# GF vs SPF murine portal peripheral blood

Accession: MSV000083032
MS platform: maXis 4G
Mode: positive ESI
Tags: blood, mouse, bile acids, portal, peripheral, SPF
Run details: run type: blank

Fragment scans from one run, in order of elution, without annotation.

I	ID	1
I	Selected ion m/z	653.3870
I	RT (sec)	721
mass,I
119.0011,5
123.0783,5
177.1165,6
184.0707,19
207.1015,5
248.0978,6
261.1084,5
286.0673,5
297.2813,5
309.0884,6
316.1736,5
353.1947,5
383.1696,11
401.1720,5
432.4012,8
574.4907,5
616.1836,6
653.3860,100

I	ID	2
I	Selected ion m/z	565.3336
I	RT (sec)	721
mass,I
97.0639,5
123.0434,5
127.0783,6
155.0361,9
251.0996,6
251.2014,5
271.1587,5
282.2828,16
310.3164,6
326.8633,5
359.1822,6
403.2780,6
436.2985,6
494.2564,6
561.5192,6
562.4492,6
563.3860,7
565.3369,100

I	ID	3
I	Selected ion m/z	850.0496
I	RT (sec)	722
mass,I
109.0575,5
146.9855,5
175.9864,5
184.0758,47
185.1160,5
241.9891,5
243.9426,5
246.9273,5
257.9561,6
299.9313,6
320.9369,5
451.0632,6
471.9502,6
543.9495,5
808.0062,100
809.0065,16
847.6193,9
850.0370,9

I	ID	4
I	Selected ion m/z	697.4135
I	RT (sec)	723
mass,I
133.0890,6
138.0663,5
167.1057,6
169.0475,11
181.0009,5
197.1315,6
281.0496,6
296.1520,6
303.0232,6
314.2816,6
325.1560,5
403.6521,6
571.4435,7
590.3203,8
629.6015,7
675.5354,8
695.6282,8
697.4146,100

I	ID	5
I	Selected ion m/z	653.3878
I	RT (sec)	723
mass,I
109.0659,6
125.0850,5
155.0209,10
164.9177,5
184.0682,6
255.1644,5
281.1033,5
309.1507,5
352.2146,5
380.7308,6
421.1858,8
426.8234,5
490.1861,5
514.2320,10
575.2635,5
631.2476,6
651.5561,6
653.3870,100

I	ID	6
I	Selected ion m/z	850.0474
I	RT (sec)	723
mass,I
107.0872,7
124.9984,13
175.9892,7
179.0025,6
184.0741,40
235.0294,7
239.1365,8
245.9379,12
248.9134,7
275.9708,14
292.9675,8
311.1406,8
355.0799,12
476.0435,7
675.9595,16
807.9982,100
809.0050,22
850.0417,20

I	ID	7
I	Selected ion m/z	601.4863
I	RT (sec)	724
mass,I
97.0664,9
166.9880,10
179.0026,65
180.9784,13
195.0014,48
195.9968,18
196.9822,16
197.0087,25
210.9949,12
213.0118,23
214.0072,9
229.0046,22
265.0768,14
281.1076,15
300.0869,11
353.1657,14
566.6889,14
601.4842,100

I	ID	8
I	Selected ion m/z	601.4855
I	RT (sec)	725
mass,I
164.9894,33
179.0009,66
180.0051,11
180.9816,24
181.9970,11
194.9978,21
197.0053,16
198.0120,19
229.0021,35
232.9965,10
233.1957,11
249.0721,18
305.0569,11
433.2142,12
559.4078,10
593.8883,10
599.5315,10
601.4769,100

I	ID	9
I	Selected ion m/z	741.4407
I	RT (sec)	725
mass,I
125.1057,7
132.9854,6
184.0718,47
209.0564,6
233.1738,6
299.0670,6
311.1539,7
337.1646,8
360.0282,8
383.2023,8
419.1894,7
471.0198,7
587.5291,7
603.5588,7
641.8674,6
693.3188,7
739.4794,10
741.4429,100

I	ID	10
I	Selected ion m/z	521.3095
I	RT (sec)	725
mass,I
124.0810,4
125.0194,4
191.0693,4
193.0824,5
197.0095,5
207.1028,4
235.1699,4
273.0883,7
274.1363,4
293.1085,6
316.9629,4
327.1847,4
428.9911,4
475.7107,5
504.1115,4
519.2706,5
519.4127,6
521.3093,100

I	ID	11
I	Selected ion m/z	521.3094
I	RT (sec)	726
mass,I
80.9503,7
97.1049,8
118.0854,6
123.0446,8
124.0955,7
153.0524,6
174.9924,7
192.0738,6
241.2670,6
249.9855,7
259.1284,7
267.1169,6
310.1186,6
338.0149,7
356.1806,7
368.1990,7
452.2196,7
521.3077,100

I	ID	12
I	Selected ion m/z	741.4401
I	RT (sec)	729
mass,I
124.0188,8
138.0570,5
147.0645,11
181.9924,5
184.0748,28
281.0547,8
327.1767,5
331.1317,6
335.1495,7
436.2936,6
482.0338,5
603.5367,6
605.5529,6
673.5542,5
733.2390,6
739.3880,8
739.5350,5
741.4393,100

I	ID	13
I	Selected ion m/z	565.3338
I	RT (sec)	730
mass,I
80.9491,4
158.1059,5
162.9085,4
247.1680,5
249.0466,5
282.2816,40
283.2856,17
284.2789,5
297.9635,5
299.3083,8
309.3494,6
310.3098,28
311.3183,6
327.3343,5
563.2787,6
563.3500,6
563.4988,11
565.3347,100

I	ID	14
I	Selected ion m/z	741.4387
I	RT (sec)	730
mass,I
121.0646,6
122.0673,4
184.0786,17
207.0999,4
209.0835,4
210.9550,5
225.0472,8
256.0607,4
283.2458,5
291.0701,5
311.1424,5
339.1489,5
363.1792,4
377.2258,5
383.2042,6
530.9832,5
637.7366,5
741.4407,100

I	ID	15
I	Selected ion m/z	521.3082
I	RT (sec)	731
mass,I
85.0303,9
97.0630,6
189.9745,6
199.0584,6
225.0242,6
237.1161,9
250.1153,6
253.1190,6
347.2356,5
354.1917,5
392.9652,6
463.0289,5
474.7990,11
504.3466,5
506.3549,7
519.2912,9
519.3945,9
521.3113,100

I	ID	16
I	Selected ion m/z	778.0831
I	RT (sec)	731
mass,I
98.9860,8
123.0442,8
184.0755,100
185.0756,26
253.1423,7
268.1020,9
285.0173,8
355.1764,8
371.1054,8
439.2757,7
607.1202,8
638.5518,9
693.9922,41
694.0460,7
694.9890,13
736.0388,12
774.6443,26
775.5956,10

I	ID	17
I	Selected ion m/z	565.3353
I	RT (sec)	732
mass,I
113.1334,5
142.9895,6
143.0849,5
207.0966,5
225.0020,5
244.2654,5
253.1236,6
282.2786,61
283.2859,14
299.3017,13
309.0956,5
309.3300,13
310.3114,64
311.3121,21
327.3448,16
331.1747,5
523.8496,6
565.3370,100

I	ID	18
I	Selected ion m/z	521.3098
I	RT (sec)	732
mass,I
168.0627,8
181.0591,8
211.8967,7
251.1220,7
255.1196,9
277.1564,7
287.1152,6
299.0705,6
304.1891,7
319.1946,6
351.1787,7
365.1957,6
461.8567,7
482.2107,7
518.3029,7
518.4539,7
519.3544,8
521.3096,100

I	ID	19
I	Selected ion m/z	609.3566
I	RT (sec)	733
mass,I
97.0691,4
100.1136,4
123.0832,3
196.9885,3
215.0772,4
279.1560,3
310.3146,4
311.2990,4
345.1585,3
354.6919,3
355.4359,3
538.7761,4
547.8660,3
583.6906,3
586.3159,3
607.3026,4
607.6097,4
609.3612,100

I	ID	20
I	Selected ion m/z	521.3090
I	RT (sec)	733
mass,I
101.0745,5
109.1027,4
115.9635,4
173.0186,4
184.0748,7
190.9943,6
203.9941,6
206.9156,5
224.9289,4
260.9042,4
299.0677,7
415.1976,4
420.2863,4
462.8560,4
463.2306,4
519.4430,4
519.5629,5
521.3105,100

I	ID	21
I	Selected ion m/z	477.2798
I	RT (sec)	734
mass,I
83.0493,7
121.0129,7
125.0610,7
137.0091,12
171.0063,7
197.0784,8
211.0925,9
213.0114,6
224.2390,8
243.9014,7
287.0513,7
347.1168,7
405.2025,9
409.9019,6
436.1973,7
475.2854,7
475.4104,24
477.2836,100

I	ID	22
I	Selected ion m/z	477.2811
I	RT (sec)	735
mass,I
96.0550,6
153.0054,6
184.0769,6
197.0816,6
230.0057,6
239.1098,6
270.8024,6
319.1440,8
319.1876,6
338.1938,6
365.1550,8
441.1809,7
457.3291,6
458.0225,6
473.3033,6
475.3434,10
475.4076,18
477.2786,100

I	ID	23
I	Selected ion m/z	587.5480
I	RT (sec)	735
mass,I
95.0873,3
97.0673,3
97.1034,3
99.0816,3
121.0651,3
177.1331,4
183.0590,3
184.0764,3
197.0787,3
222.9687,3
257.0242,3
321.1296,4
421.2097,3
460.8718,3
467.7585,3
540.5432,3
585.2880,7
587.5467,100

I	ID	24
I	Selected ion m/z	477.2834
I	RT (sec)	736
mass,I
109.1010,11
115.9671,7
123.0402,11
162.9965,7
195.0057,8
212.0479,8
218.9838,8
232.1233,8
247.1781,8
251.0939,8
267.1558,13
278.0056,8
307.1149,10
307.1566,11
319.2573,10
475.2950,8
475.3981,18
477.2811,100

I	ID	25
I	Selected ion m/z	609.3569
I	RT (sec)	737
mass,I
91.0553,4
99.0458,4
117.0927,6
139.0800,3
184.0702,9
209.0730,5
267.0010,3
275.0168,3
278.2232,4
310.3108,4
371.0958,4
481.2554,3
508.7519,3
606.2998,4
607.2989,4
607.3298,4
607.5274,5
609.3585,100

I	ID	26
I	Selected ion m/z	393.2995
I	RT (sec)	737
mass,I
121.0615,13
121.1010,12
125.0070,10
140.9534,10
173.1353,10
177.1671,13
180.0676,11
184.0753,15
227.0067,13
235.1322,10
237.1065,10
269.8642,10
273.0523,14
321.1593,11
333.1515,18
391.1728,18
391.2116,25
393.2958,100

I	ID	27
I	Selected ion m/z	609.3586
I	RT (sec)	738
mass,I
83.0870,3
95.0748,3
126.0256,4
234.1247,3
276.1738,3
307.1706,5
337.1854,3
355.0647,5
363.1753,3
371.1055,7
480.2195,3
546.8481,4
564.3631,4
588.2021,3
606.4259,3
607.3079,7
607.4991,4
609.3575,100

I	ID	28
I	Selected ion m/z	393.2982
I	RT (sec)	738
mass,I
85.0660,60
123.0395,60
149.0238,55
151.1454,62
154.9650,67
175.1097,62
195.0755,77
195.1255,68
196.0972,67
225.0195,77
235.0985,57
237.9624,55
250.2534,80
253.1060,62
281.1873,100
320.9039,65
338.3383,67
351.1795,62

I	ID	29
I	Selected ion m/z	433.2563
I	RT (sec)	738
mass,I
113.0708,10
123.0396,14
184.0746,37
194.9937,17
198.9937,11
223.0963,10
229.0036,28
247.0089,10
249.2655,12
297.0967,14
319.1495,10
320.8163,10
321.1289,10
391.1292,12
393.3108,13
425.2952,10
431.3542,18
433.2554,100

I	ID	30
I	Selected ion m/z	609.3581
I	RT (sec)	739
mass,I
101.0760,4
123.0412,6
146.0247,4
181.0831,4
247.1408,3
255.1207,4
280.8051,3
295.1507,4
305.2593,4
323.1197,3
422.7596,4
441.1835,4
478.3302,3
500.2430,5
527.9377,4
591.0242,4
606.4245,4
609.3577,100

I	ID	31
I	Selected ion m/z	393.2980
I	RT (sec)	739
mass,I
111.1166,13
155.0710,17
163.1514,13
169.0326,13
172.0892,14
185.0762,18
200.8613,12
205.0800,21
209.0775,14
254.1313,13
281.1454,12
293.1423,15
300.8192,18
331.1500,15
333.1653,12
391.1602,33
391.2382,18
393.3010,100

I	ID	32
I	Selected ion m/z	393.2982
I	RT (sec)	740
mass,I
126.9753,10
149.0240,19
151.1445,10
169.0570,10
173.0762,11
183.1027,12
184.0713,17
187.1460,13
209.0800,11
239.8865,11
249.2479,13
260.0331,10
264.2732,10
295.1576,13
333.8737,10
336.2276,11
391.1874,15
393.3039,100

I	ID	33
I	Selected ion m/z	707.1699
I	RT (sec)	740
mass,I
95.0486,8
123.1182,14
127.0091,11
142.8730,8
149.0883,8
193.0831,9
202.9879,10
216.2074,8
221.1205,10
237.1078,13
329.1683,8
445.9760,10
527.8288,8
528.1516,9
703.5884,8
704.5572,9
705.4590,12
707.1656,100

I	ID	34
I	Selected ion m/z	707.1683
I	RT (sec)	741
mass,I
184.0703,8
223.0628,15
285.0125,8
287.0165,7
299.0627,7
300.0562,11
341.0141,5
343.0130,7
355.0712,7
357.0663,7
371.1011,8
373.1031,9
430.0934,5
432.0856,8
446.1227,6
579.9934,5
622.0306,6
707.1677,100

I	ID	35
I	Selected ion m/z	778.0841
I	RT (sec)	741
mass,I
109.1029,5
125.0018,12
133.0992,6
146.9925,7
184.0727,100
185.0787,5
206.1405,7
215.1481,11
359.0334,7
429.2800,6
445.1192,8
460.2357,5
491.3597,5
561.1384,6
693.9897,38
726.0800,6
764.3871,7
774.5833,9

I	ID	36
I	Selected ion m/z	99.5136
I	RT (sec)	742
mass,I
79.0006,7
83.9983,4
88.0054,61
97.0113,100
98.0090,14

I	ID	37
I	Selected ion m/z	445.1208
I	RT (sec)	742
mass,I
123.0470,40
147.0666,28
181.0558,31
184.0696,51
219.0998,27
229.0236,26
276.0564,36
311.0235,30
324.9890,40
337.1664,29
359.0255,83
360.0208,34
361.0238,45
429.0954,100
430.0872,78
442.3719,32
443.2292,49
443.3046,58

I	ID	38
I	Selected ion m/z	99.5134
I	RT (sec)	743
mass,I
78.9993,19
79.9970,11
83.9979,14
84.9986,7
88.0055,79
89.0048,5
97.0115,100
98.0096,46

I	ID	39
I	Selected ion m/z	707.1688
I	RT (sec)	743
mass,I
149.0474,3
223.0639,4
225.0396,5
226.0417,4
300.0609,3
355.0704,3
356.0689,4
357.0664,5
361.0240,3
371.1035,3
372.1070,6
373.0979,5
374.0938,2
431.0949,3
579.9714,2
704.5715,2
705.4753,3
707.1691,100

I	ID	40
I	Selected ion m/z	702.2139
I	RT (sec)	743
mass,I
149.0479,28
223.0643,81
225.0422,81
227.0421,20
267.0008,67
281.0495,30
285.0096,64
297.0863,28
299.0615,61
355.0707,79
359.0277,42
371.1066,100
372.0997,32
429.0893,55
431.0977,24
445.1182,31
446.1245,22
698.4087,28

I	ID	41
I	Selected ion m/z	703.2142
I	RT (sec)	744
mass,I
123.0810,28
184.0727,28
213.0086,21
223.0660,60
225.0462,52
281.0527,30
285.0096,22
285.1100,24
297.0824,22
299.0615,31
301.0543,32
355.0698,91
371.1064,100
372.1016,23
429.0941,30
445.1215,31
446.1188,22
699.3997,22

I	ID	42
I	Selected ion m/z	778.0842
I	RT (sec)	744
mass,I
125.0000,12
133.0950,8
184.0749,100
185.0751,8
185.0913,7
186.0794,14
225.9329,9
285.9981,7
335.1540,8
429.9485,10
561.9791,10
637.5526,7
693.9863,38
694.9866,14
736.0518,14
740.3869,7
774.5634,7
774.6000,12

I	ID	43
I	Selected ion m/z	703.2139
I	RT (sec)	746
mass,I
80.9493,39
184.0737,59
191.0072,78
225.0425,45
253.1052,37
266.9950,70
281.0500,53
299.0666,56
339.2958,36
355.0725,95
371.1039,80
373.0943,83
445.1190,100
559.5170,44
699.4120,59
700.4129,51
701.3217,38
701.5700,61

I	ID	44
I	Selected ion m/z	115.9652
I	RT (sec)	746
mass,I
92.9485,4
115.9644,100

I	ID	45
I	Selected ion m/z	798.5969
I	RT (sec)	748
mass,I
125.0023,7
125.0729,3
143.0112,2
150.0986,3
164.0055,3
184.0746,100
206.9848,3
237.1101,3
393.3140,3
435.1967,3
437.1939,3
449.6589,3
559.5183,5
740.4902,3
794.6057,4
795.6016,12
796.5934,4
798.5987,14

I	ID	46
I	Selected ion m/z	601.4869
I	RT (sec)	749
mass,I
163.0712,7
164.9873,18
165.9894,12
179.0015,43
180.9813,16
194.9961,23
195.9960,8
197.0134,20
198.9952,15
210.9892,17
213.0092,12
214.9877,10
215.9878,6
229.0044,27
267.0906,18
281.1098,6
599.4826,6
601.4881,100

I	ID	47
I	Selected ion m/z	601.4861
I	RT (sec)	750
mass,I
164.9862,7
165.9852,7
179.0022,34
180.9800,12
194.9970,18
195.9949,6
196.9760,14
197.0125,14
198.0090,9
198.9907,10
210.9957,10
213.0081,17
214.0077,6
214.9834,6
229.0029,19
247.0150,11
599.3026,6
601.4851,100

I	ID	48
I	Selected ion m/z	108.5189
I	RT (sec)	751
mass,I
78.9993,59
80.9392,17
89.0099,78
98.0118,100
104.1061,50

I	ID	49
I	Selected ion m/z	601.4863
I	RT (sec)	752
mass,I
164.9869,13
179.0021,35
180.0020,8
180.9818,35
194.9974,29
195.9906,6
196.9762,19
197.0137,18
210.9956,7
213.0052,19
215.9843,8
229.0032,17
231.0029,7
247.0105,6
267.0895,9
268.0876,8
599.2711,6
601.4897,100

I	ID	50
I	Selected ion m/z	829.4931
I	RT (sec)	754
mass,I
83.0866,3
86.0974,3
88.1068,2
104.1079,3
109.0299,2
124.9996,8
137.0603,3
184.0746,100
185.0759,8
186.0776,4
195.0994,4
235.8917,3
309.2772,4
392.2122,3
455.0606,3
827.6069,3
827.7153,4
829.4930,15

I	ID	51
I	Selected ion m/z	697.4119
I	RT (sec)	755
mass,I
123.1168,4
139.0448,6
195.9961,3
225.0474,7
227.0905,4
309.1562,3
332.2021,3
355.8303,5
369.3570,4
373.1438,4
411.0316,4
425.1747,3
627.3219,4
652.4028,4
676.6338,3
693.6141,7
695.6090,4
697.4099,100

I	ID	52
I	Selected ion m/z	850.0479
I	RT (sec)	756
mass,I
151.9331,5
153.1376,4
184.0736,29
225.0392,6
245.9370,8
281.1382,4
289.8839,4
299.0597,5
355.0700,6
371.1061,8
429.1024,8
430.0975,5
583.9752,5
795.5522,6
807.9984,100
809.0067,30
846.5993,7
850.0576,20

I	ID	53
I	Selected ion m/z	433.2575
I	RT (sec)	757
mass,I
118.9990,9
123.0422,12
125.0036,9
164.9880,9
184.0728,33
195.0007,13
199.0027,9
211.0911,12
267.0888,14
280.9101,9
281.1142,17
324.0744,10
351.1417,10
386.2874,11
388.2654,13
388.7792,10
431.2371,12
433.2589,100

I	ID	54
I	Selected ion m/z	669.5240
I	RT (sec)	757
mass,I
123.0369,27
171.0173,30
184.0735,22
250.0767,20
256.1379,20
264.2694,20
267.1230,27
293.1850,22
315.1881,26
328.1500,20
337.1821,21
339.2289,50
359.0315,26
367.2034,24
521.3130,22
651.5080,21
667.3286,26
669.5192,100

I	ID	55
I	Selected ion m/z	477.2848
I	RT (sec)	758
mass,I
122.0110,4
123.0776,5
136.9553,4
191.0377,3
223.1214,4
253.0387,9
254.0444,5
293.1392,10
309.1040,11
358.1272,3
365.1656,15
366.1674,7
419.3295,4
421.2379,12
433.8036,4
475.2231,8
475.3970,9
477.2844,100

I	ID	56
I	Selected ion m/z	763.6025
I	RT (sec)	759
mass,I
125.0005,6
184.0749,100
185.0782,8
186.0790,3
760.5851,12
761.5838,9
763.6010,3

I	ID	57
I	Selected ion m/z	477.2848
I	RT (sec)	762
mass,I
113.0641,9
115.0809,6
118.9991,6
123.0434,12
165.0812,6
171.0185,7
181.0878,6
253.0449,21
269.1051,5
281.1176,6
309.1066,10
310.1183,6
363.1695,6
365.1711,16
421.2444,11
475.2485,6
475.3959,14
477.2829,100

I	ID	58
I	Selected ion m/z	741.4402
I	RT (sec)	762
mass,I
113.9773,4
157.9918,4
184.0749,17
199.0658,6
240.0968,4
287.1578,4
299.0677,8
301.0284,4
319.3705,4
403.1898,4
415.0438,6
429.0865,7
433.2988,8
474.7129,4
513.0961,4
554.3997,4
609.7306,4
741.4440,100

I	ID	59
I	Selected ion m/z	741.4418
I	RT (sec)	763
mass,I
177.0560,4
184.0759,22
220.8813,4
225.0384,4
239.0956,5
243.1186,6
265.0228,4
271.1516,8
285.0094,5
299.0641,6
316.7324,4
343.1844,4
350.2086,4
433.3134,4
483.3509,4
503.1157,5
669.3418,4
741.4373,100

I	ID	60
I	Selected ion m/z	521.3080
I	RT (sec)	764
mass,I
109.1010,5
111.0826,3
122.9758,3
167.0530,3
209.0797,3
225.0461,4
279.8326,3
366.1524,4
389.1471,3
407.9952,3
415.0486,3
459.3553,4
476.7173,3
503.3266,3
504.3647,3
519.2156,3
519.2788,4
521.3066,100
